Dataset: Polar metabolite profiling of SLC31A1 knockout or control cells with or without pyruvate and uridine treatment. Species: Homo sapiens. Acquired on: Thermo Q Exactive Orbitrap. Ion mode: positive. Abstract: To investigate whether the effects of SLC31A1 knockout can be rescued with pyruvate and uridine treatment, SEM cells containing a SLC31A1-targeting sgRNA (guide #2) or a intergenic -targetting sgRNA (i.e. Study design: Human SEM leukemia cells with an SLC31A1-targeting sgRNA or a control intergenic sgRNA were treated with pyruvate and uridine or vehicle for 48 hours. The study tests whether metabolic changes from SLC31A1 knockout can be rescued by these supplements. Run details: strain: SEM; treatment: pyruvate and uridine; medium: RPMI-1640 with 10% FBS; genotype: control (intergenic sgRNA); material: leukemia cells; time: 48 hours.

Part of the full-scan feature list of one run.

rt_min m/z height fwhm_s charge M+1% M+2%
0.30 171.149 7.3e5 7 - - -
0.44 171.149 7.3e5 9 - - -
0.54 171.149 7.1e5 32 - - -
1.49 812.538 4.4e5 10 1 50 -
1.51 904.585 3.0e6 9 1 53 24
1.51 790.554 1.9e6 10 1 50 38
1.51 838.549 7.9e5 9 1 47 -
1.51 627.530 7.8e5 9 1 46 15
1.51 902.569 6.9e5 9 1 49 -
1.51 836.534 6.6e5 9 1 54 -
1.51 788.538 4.9e5 9 1 51 -
1.51 840.565 4.8e5 9 1 46 21
1.51 887.557 4.7e5 9 1 50 27
1.51 885.360 4.4e5 7 1 38 -
1.54 902.388 1.0e6 7 1 52 16
1.54 84.507 6.2e5 24 - - -
1.54 538.519 6.1e5 9 1 35 -
1.54 654.328 4.9e5 7 1 30 -
1.54 674.280 4.9e5 9 1 29 -
1.54 680.473 4.7e5 13 1 58 -
1.56 768.545 3.1e6 33 1 47 -
1.56 752.550 1.7e6 44 1 45 -
1.56 724.522 1.5e6 16 1 48 15
1.56 766.529 1.5e6 18 1 53 -
1.56 750.533 1.0e6 13 1 50 -
1.56 474.008 9.8e5 12 1 19 16
1.56 442.036 6.6e5 12 - - -
1.56 700.566 5.9e5 16 1 37 -
1.56 854.560 4.3e5 16 1 52 -
1.58 832.580 2.9e6 15 1 56 -
1.58 858.591 7.7e5 13 1 47 -
1.58 399.249 7.4e5 18 1 25 -
1.58 794.561 6.4e5 22 1 56 -
1.58 149.023 6.3e5 27 1 14 -
1.58 860.607 6.1e5 16 1 58 -
1.58 856.575 6.0e5 15 1 57 -
1.58 392.286 4.7e5 18 - - -
1.58 830.564 4.5e5 15 1 56 -
1.61 808.579 9.4e6 16 1 50 -
1.61 834.596 3.5e6 16 1 51 -
1.61 806.563 2.6e6 15 1 56 -
1.61 163.075 1.9e6 22 1 13 -
1.61 792.583 1.2e6 15 1 53 -
1.61 766.565 1.1e6 18 1 49 -
1.61 780.545 9.7e5 13 1 54 -
1.61 343.152 9.5e5 10 1 18 -
1.61 796.577 6.3e5 24 1 49 -
1.61 89.842 4.3e5 16 - - -
1.63 732.549 1.6e7 18 1 44 24
1.63 393.285 1.5e7 12 1 23 3
1.63 810.594 1.2e7 19 1 50 -
1.63 758.561 1.0e7 16 1 49 -
1.63 149.060 9.8e6 12 1 12 -
1.63 376.258 7.8e6 12 1 22 2
1.63 782.562 7.0e6 16 1 48 -
1.63 784.577 5.8e6 18 1 47 -
1.63 332.148 3.5e6 12 1 19 -
1.63 434.311 3.5e6 13 1 26 -
1.63 836.605 3.2e6 19 1 49 -
1.63 794.598 2.8e6 21 1 52 -
1.63 796.614 2.4e6 28 1 59 23
1.63 768.581 2.1e6 19 1 53 -
1.63 730.533 2.0e6 15 1 42 -
1.63 772.576 1.7e6 16 1 49 -
1.63 744.550 1.4e6 30 1 51 -
1.63 756.545 1.1e6 15 1 50 -
1.63 704.518 1.0e6 13 1 43 -
1.63 352.159 8.3e5 9 1 16 -
1.63 81.394 7.4e5 18 - - -
1.63 770.557 7.1e5 35 1 33 -
1.63 815.629 7.0e5 53 - - -
1.63 718.533 6.8e5 28 1 45 -
1.63 360.179 6.7e5 12 1 24 -
1.63 716.553 6.4e5 16 1 53 -
1.63 820.615 6.2e5 22 1 58 -
1.63 118.065 5.9e5 15 - - -
1.63 90.066 5.2e5 18 - - -
1.63 84.284 4.9e5 16 - - -
1.63 421.316 4.1e5 13 1 29 -
1.66 760.576 3.7e7 27 1 48 12
1.66 786.593 2.4e7 22 1 52 -
1.66 788.608 1.1e7 55 1 45 12
1.66 315.122 3.7e6 10 1 19 -
1.66 706.532 3.5e6 19 1 42 10
1.66 746.565 2.7e6 33 1 44 13
1.66 746.602 2.4e6 49 1 49 -
1.66 718.569 2.0e6 22 1 42 -
1.66 84.508 1.8e6 25 - - -
1.66 311.185 1.6e6 12 1 21 -
1.66 774.592 1.4e6 34 1 50 10
1.66 838.620 1.4e6 24 1 44 24
1.66 87.399 1.1e6 22 1 6 -
1.66 744.586 1.1e6 27 1 50 -
1.66 84.620 8.5e5 27 - - -
1.66 772.613 8.0e5 49 1 45 -
1.66 87.510 5.9e5 22 - - -
1.66 171.138 5.0e5 33 - - -
1.66 692.552 4.3e5 22 1 38 -
1.66 822.631 4.2e5 34 1 57 -
1.66 720.547 4.2e5 21 1 49 -
1.68 701.551 9.1e5 13 1 39 -
1.68 862.618 7.1e5 19 1 55 -
1.68 184.073 6.6e5 22 - - -
1.68 800.609 5.7e5 30 1 56 -
1.71 675.536 4.4e5 15 1 40 -
1.73 703.569 8.0e6 19 1 42 11
1.73 814.625 1.4e6 53 - - -
1.73 309.226 5.1e5 12 1 16 -
1.73 720.583 5.0e5 52 - - -
1.78 524.371 1.1e6 13 1 30 8
1.81 251.185 8.7e5 33 1 15 -
1.83 496.339 5.4e5 12 1 28 -
1.98 264.078 8.4e5 36 1 17 37
2.00 335.105 2.6e6 39 1 17 5
2.00 160.043 2.0e6 37 1 7 -
2.00 176.070 1.1e6 42 1 12 -
2.13 226.180 2.7e6 25 1 14 -
2.13 459.067 2.1e6 18 1 24 7
2.13 244.190 1.6e6 27 1 13 -
2.20 212.164 4.7e5 15 - - -
2.25 249.134 1.3e6 18 1 11 -
2.25 184.060 9.6e5 15 1 7 -
2.25 222.031 5.5e5 13 1 13 35
2.28 348.063 2.0e6 40 1 18 -
2.28 84.508 6.8e5 24 - - -
2.28 445.051 5.9e5 12 1 21 -
2.30 239.066 1.3e7 12 1 11 1
2.30 238.082 3.3e6 21 1 11 -
2.30 192.159 2.8e6 21 1 9 -
2.30 195.076 1.2e6 21 1 11 -
2.30 325.102 1.1e6 21 1 15 -
2.30 404.074 9.5e5 12 - - -
2.30 774.628 5.9e5 58 1 49 -
2.30 813.677 5.3e5 58 1 54 24
2.30 256.175 4.5e5 18 - - -
2.40 195.123 3.6e6 34 1 9 -
2.40 114.091 5.6e5 37 - - -
2.50 121.076 1.9e6 21 1 9 -
2.50 169.097 1.6e6 37 - - -
2.50 431.035 5.4e5 35 1 21 -
2.50 214.107 5.2e5 33 - - -
2.53 167.081 2.7e7 37 1 9 1
2.53 366.073 3.2e6 33 1 18 4
2.53 138.091 1.0e6 31 1 9 -
2.53 351.081 5.6e5 24 1 17 -
2.53 199.096 4.1e5 37 - - -
2.55 323.086 1.1e6 27 1 14 -
2.58 151.096 1.8e6 30 1 7 -
2.58 168.123 5.3e5 31 - - -
2.60 124.063 1.1e6 40 1 7 -
2.68 251.102 5.7e5 34 1 18 -
2.70 166.097 2.9e7 6 - - -
2.73 417.019 9.1e5 31 1 20 10
2.73 279.097 5.7e5 52 - - -
2.75 149.071 4.4e6 57 1 12 -
2.75 102.055 2.5e6 19 1 5 -
2.75 183.076 2.2e6 10 1 9 -
2.75 201.087 1.1e6 10 - - -
2.78 190.097 2.6e6 37 1 12 -
2.78 144.982 1.1e6 34 - - -
2.83 155.081 2.2e6 22 1 7 -
2.83 256.093 2.1e6 22 1 10 -
2.85 123.055 1.2e6 16 1 7 -
2.85 200.055 5.8e5 21 - - -
2.95 313.102 8.7e5 25 1 17 -
2.95 141.066 4.3e5 21 - - -
3.00 297.107 5.1e5 52 1 18 -
3.05 166.097 3.3e7 36 1 9 -
3.05 125.071 7.7e5 58 - - -
3.07 594.040 1.2e6 16 1 28 15
3.10 873.914 1.6e6 18 1 36 28
3.12 466.905 1.5e6 21 1 17 20
3.12 878.870 1.1e6 15 1 38 30
3.15 137.071 1.6e6 18 1 8 -
3.15 139.086 1.2e6 16 1 8 -
3.20 450.932 3.7e6 19 1 16 14
3.20 101.071 2.4e6 18 1 4 -
3.20 482.904 4.4e5 27 1 18 -
3.22 185.092 6.6e7 22 1 9 1
3.22 289.091 2.7e6 18 1 14 4
3.22 127.039 2.4e6 18 1 6 -
3.22 290.086 1.1e6 16 1 9 -
3.22 186.076 7.2e5 44 - - -
3.22 156.065 5.0e5 65 - - -
3.22 186.089 4.1e5 22 - - -
3.25 201.087 7.7e5 19 1 10 -
3.32 170.081 1.5e6 21 1 9 -
3.34 477.949 1.5e6 50 - - -
3.34 359.107 9.6e5 21 1 16 -
3.34 113.071 8.9e5 13 1 7 -
3.49 232.154 1.3e6 26 1 12 -
3.54 445.976 2.8e7 68 1 17 13
3.54 127.086 8.1e5 31 - - -
3.54 841.940 5.6e5 54 - - -
3.54 410.939 5.0e5 68 1 18 15
3.66 213.087 1.9e6 69 - - -
3.66 232.081 7.8e5 34 1 11 -
3.69 172.060 1.4e6 25 - - -
3.79 180.087 3.5e6 40 1 7 -
3.79 344.115 6.4e5 40 1 16 -
3.91 343.112 4.3e6 37 - - -
3.91 74.060 5.0e5 12 - - -
3.93 257.076 3.2e7 68 1 11 -
4.01 130.050 8.5e5 24 1 7 -
4.06 143.081 2.0e6 22 1 8 -
4.06 157.097 4.3e5 29 - - -
4.10 136.062 1.6e6 22 1 6 -
4.18 117.085 4.1e5 7 - - -
4.23 289.055 4.9e6 25 1 12 -
4.28 114.066 7.0e5 21 1 6 -
4.30 117.085 5.4e5 13 1 4 -
4.45 89.997 5.1e5 22 - - -
4.60 148.060 2.1e6 80 - - -
4.70 83.060 8.9e5 9 - - -
4.75 166.086 4.9e6 28 1 10 -
4.75 201.087 9.5e5 46 - - -
4.75 175.110 5.6e5 28 - - -
4.77 176.113 6.6e6 30 - - -
4.77 129.105 3.6e6 30 - - -
4.77 120.081 1.8e6 22 1 7 -
4.82 417.003 5.5e5 71 1 14 -
4.84 809.972 1.2e7 78 1 34 25
4.84 202.071 9.5e5 24 1 8 -
4.84 89.996 5.8e5 25 - - -
4.84 88.076 5.0e5 13 1 4 -
4.94 414.004 4.4e7 78 - - -
4.94 415.999 3.4e6 78 - - -
4.94 378.967 5.7e5 77 1 19 -
4.94 130.159 4.7e5 21 1 10 -
4.99 220.118 3.0e6 84 - - -
5.04 415.007 7.5e6 78 - - -
5.04 812.972 8.5e5 78 - - -
5.04 89.996 5.7e5 18 - - -
5.04 413.982 4.2e5 59 - - -
5.19 173.092 2.1e6 25 - - -
5.19 129.104 1.5e6 6 - - -
5.19 353.115 7.3e5 13 1 20 6
5.21 415.096 1.9e6 15 1 17 3
5.21 431.091 1.2e6 16 1 18 4
5.21 438.058 4.6e5 18 1 21 -
5.26 301.048 2.5e6 24 1 11 5
5.26 129.105 1.4e6 15 - - -
5.31 815.931 5.4e5 104 - - -
5.36 192.087 1.4e6 37 1 9 -
5.53 204.123 2.1e6 27 1 9 -
5.61 263.076 1.5e6 46 1 11 -
5.61 245.065 7.3e5 40 1 13 -
5.71 118.086 1.8e7 24 1 0 -
5.71 102.055 4.8e6 9 - - -
5.76 231.097 1.9e6 47 1 10 -
5.76 119.089 1.1e6 22 1 2 -
5.76 283.038 4.5e5 92 - - -
5.78 132.102 1.1e7 46 1 8 1
5.78 139.119 8.6e6 46 - - -
5.78 86.096 2.7e6 25 1 5 -
5.81 92.110 1.4e6 25 - - -
5.88 102.055 1.7e7 13 - - -
5.93 516.037 5.0e5 35 1 22 -
5.93 130.159 4.2e5 37 - - -
5.95 138.048 1.3e6 7 - - -
5.95 144.982 5.0e5 113 - - -
5.98 548.010 5.4e5 22 1 26 15
6.05 143.081 1.2e6 19 1 7 -
6.05 103.058 1.1e6 34 1 10 -
6.05 138.076 5.5e5 38 - - -
6.08 102.055 2.2e7 22 1 0 1
6.08 203.103 8.1e6 29 1 9 17
6.08 188.070 1.9e6 22 1 12 -
6.10 156.072 6.7e6 25 - - -
6.10 150.058 3.3e6 15 1 7 7
6.12 83.060 1.1e6 258 - - -
6.15 138.048 2.2e6 22 - - -
6.15 133.032 1.4e6 19 1 7 5
6.15 119.081 7.0e5 50 1 5 -
6.22 184.108 8.1e5 58 - - -
6.27 159.076 5.5e5 24 1 8 -
6.30 141.066 6.4e5 22 - - -
6.49 102.055 1.1e7 22 - - -
6.59 134.081 1.4e6 21 1 6 -
6.62 418.960 1.2e6 81 1 16 -
6.72 814.928 1.5e6 104 - - -
6.72 158.154 9.2e5 22 1 9 -
6.74 120.065 2.5e7 13 1 5 -
6.74 202.119 7.1e5 40 1 9 -
6.77 84.044 6.4e5 43 - - -
6.77 166.097 5.9e5 19 1 10 -
6.79 203.139 7.6e5 19 1 9 -
6.82 836.905 7.8e5 10 1 36 25
6.82 440.941 5.9e5 6 - - -
6.87 124.100 1.4e6 6 - - -
6.87 165.051 5.6e5 30 1 10 14
6.87 219.097 5.3e5 12 - - -
6.89 245.076 9.9e5 13 1 10 -
6.92 257.076 9.6e6 15 1 11 1
6.92 222.097 6.8e6 25 1 9 -
6.92 276.071 1.3e6 16 1 12 11
6.92 139.050 1.2e6 15 1 7 -
6.92 358.123 9.6e5 15 1 15 -
6.92 124.063 5.9e5 12 - - -
6.92 273.071 5.8e5 13 - - -
6.94 118.086 4.0e6 12 1 6 -
6.94 124.100 2.9e6 10 - - -
6.94 303.081 1.6e6 33 1 13 11
6.94 157.061 1.0e6 12 1 6 -
6.94 387.102 9.0e5 19 - - -
6.94 130.050 5.3e5 18 - - -
6.97 275.087 6.2e6 24 1 11 -
6.97 170.092 1.9e6 18 1 8 -
6.97 77.091 7.0e5 13 - - -
7.01 202.071 1.4e6 22 1 9 -
7.01 124.087 5.1e5 28 - - -
7.04 184.060 9.0e5 27 1 9 -
7.04 230.186 6.0e5 22 1 11 -
7.06 116.066 5.2e5 10 - - -
7.09 117.074 4.6e6 13 1 2 -
7.09 75.075 6.0e5 18 - - -
7.09 390.119 5.2e5 25 1 14 -
7.09 121.081 4.4e5 18 - - -
7.11 116.070 7.8e7 18 1 0 -
7.11 122.084 1.3e7 18 - - -
7.11 378.138 6.2e6 16 1 15 3
7.11 70.065 2.0e6 18 1 7 -
7.11 384.151 9.5e5 15 1 13 -
7.16 263.076 3.2e7 24 1 11 2
7.16 245.065 9.7e6 22 1 11 2
7.21 382.133 1.3e6 46 1 17 4
7.21 285.057 1.2e6 30 1 12 -
7.21 115.039 7.8e5 24 - - -
7.21 139.123 7.4e5 680 - - -
7.21 321.128 4.3e5 37 - - -
7.21 308.133 4.3e5 48 1 15 -
7.24 221.113 2.6e6 49 1 10 -
7.24 227.055 5.5e5 24 - - -
7.26 197.044 4.4e5 25 - - -
7.29 136.076 2.0e6 16 1 10 -
7.29 454.176 6.7e5 15 1 13 -
7.29 123.044 5.0e5 18 1 13 -
7.29 191.105 4.5e5 13 - - -
7.31 192.108 8.0e6 18 - - -
7.31 182.081 6.6e6 18 1 10 -
7.31 174.085 1.8e6 15 - - -
7.31 145.099 1.8e6 16 - - -
7.31 165.054 1.7e6 16 1 8 -
7.31 130.067 7.2e5 13 - - -
7.31 444.148 6.7e5 15 1 18 -
7.31 230.066 5.2e5 41 1 11 -
7.31 127.076 4.7e5 13 - - -
7.31 150.076 4.6e5 25 - - -
7.31 225.071 4.3e5 48 - - -
7.34 256.093 1.4e7 21 1 11 1
7.34 262.092 1.6e6 24 1 11 -
7.34 212.103 1.5e6 18 1 9 -
7.36 189.087 2.3e6 18 1 7 -
7.36 171.076 1.1e6 18 1 9 -
7.49 230.027 4.7e5 67 - - -
7.61 162.112 4.2e6 17 1 8 -
7.61 156.029 8.3e5 15 1 7 -
7.64 274.103 3.2e6 39 1 11 -
7.64 230.113 5.4e5 17 1 11 -
7.66 201.087 7.4e5 12 1 9 -
7.69 146.117 2.6e6 15 1 7 -
7.69 329.060 1.3e6 11 1 14 -
7.69 351.042 4.8e5 11 1 14 -
7.71 252.107 8.3e5 54 - - -
7.71 248.076 5.8e5 51 1 12 -
7.71 229.082 4.3e5 39 - - -
7.74 375.090 7.6e5 21 - - -
7.81 249.108 3.1e6 30 1 9 -
7.84 175.108 1.4e6 15 1 9 -
7.86 203.066 6.1e6 12 1 8 1
7.86 185.056 2.2e6 10 1 8 -
7.86 167.045 9.8e5 12 - - -
7.89 214.071 2.3e6 13 1 10 -
7.89 137.035 8.3e5 12 - - -
7.89 243.047 5.4e5 19 - - -
7.91 166.053 4.9e6 12 1 6 6
7.91 247.092 1.5e6 33 - - -
7.91 198.089 8.4e5 12 - - -
7.91 172.067 6.6e5 13 - - -
7.94 104.070 1.0e6 46 - - -
7.94 319.004 4.1e5 16 - - -
7.96 323.011 1.1e6 16 1 8 9
7.96 472.109 6.6e5 10 1 18 -
7.96 303.048 5.2e5 10 - - -
7.99 74.096 1.1e6 112 - - -
8.01 247.057 3.8e6 10 1 7 3
8.01 438.099 9.7e5 10 1 19 -
8.01 269.039 7.5e5 12 - - -
8.01 130.050 6.3e5 33 - - -
8.01 192.043 4.3e5 22 - - -
8.04 232.081 4.3e6 28 1 10 2
8.04 713.061 2.3e6 9 - - -
8.04 715.058 1.7e6 9 1 8 67
8.04 202.035 1.6e6 12 1 9 -
8.04 155.045 1.2e6 25 1 6 5
8.04 217.082 1.2e6 13 1 13 -
8.04 215.055 1.1e6 25 1 12 -
8.04 338.049 6.1e5 12 - - -
8.04 392.117 5.5e5 27 - - -
8.04 340.045 5.1e5 9 - - -
